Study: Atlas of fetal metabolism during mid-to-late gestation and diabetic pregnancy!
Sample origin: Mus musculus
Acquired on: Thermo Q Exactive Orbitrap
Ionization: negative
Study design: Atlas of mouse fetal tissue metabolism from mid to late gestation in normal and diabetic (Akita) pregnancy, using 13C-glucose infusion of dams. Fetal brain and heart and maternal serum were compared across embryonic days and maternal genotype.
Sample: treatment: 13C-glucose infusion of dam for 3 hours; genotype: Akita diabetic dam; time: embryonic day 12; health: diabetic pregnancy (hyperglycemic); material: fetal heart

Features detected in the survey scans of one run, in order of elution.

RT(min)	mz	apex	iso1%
10.73	304.031	1.3e4	-
10.73	187.059	1.1e4	-
10.79	604.067	8.5e4	45
10.79	187.023	7.1e4	-
10.79	606.073	3.6e4	-
10.79	610.087	3.5e4	-
10.79	607.076	3.0e4	-
10.79	174.945	2.7e4	-
10.79	482.959	2.6e4	-
10.79	181.013	2.1e4	-
10.79	626.049	1.9e4	-
10.79	125.023	1.7e4	-
10.79	176.042	1.5e4	-
10.79	202.932	1.2e4	-
10.79	154.013	1.1e4	-
10.79	242.102	1.0e4	-
10.84	366.024	2.8e4	-
10.84	163.013	2.2e4	-
10.84	262.056	2.2e4	-
10.84	253.079	1.4e4	-
10.84	240.142	1.2e4	-
10.84	161.992	1.1e4	-
10.90	209.008	2.3e5	8
10.90	183.028	6.2e4	-
10.90	136.960	3.6e4	-
10.90	244.904	3.1e4	-
10.90	154.964	2.9e4	-
10.90	207.003	2.3e4	-
10.90	230.990	2.2e4	-
10.90	180.951	2.2e4	-
10.90	185.026	2.1e4	-
10.90	190.997	2.0e4	-
10.90	201.985	1.2e4	-
10.90	234.931	9.5e3	-
10.96	224.914	6.4e4	-
10.96	157.013	4.0e4	-
10.96	294.902	3.4e4	-
10.96	173.956	2.5e4	-
10.96	272.921	1.5e4	-
10.96	240.888	1.5e4	-
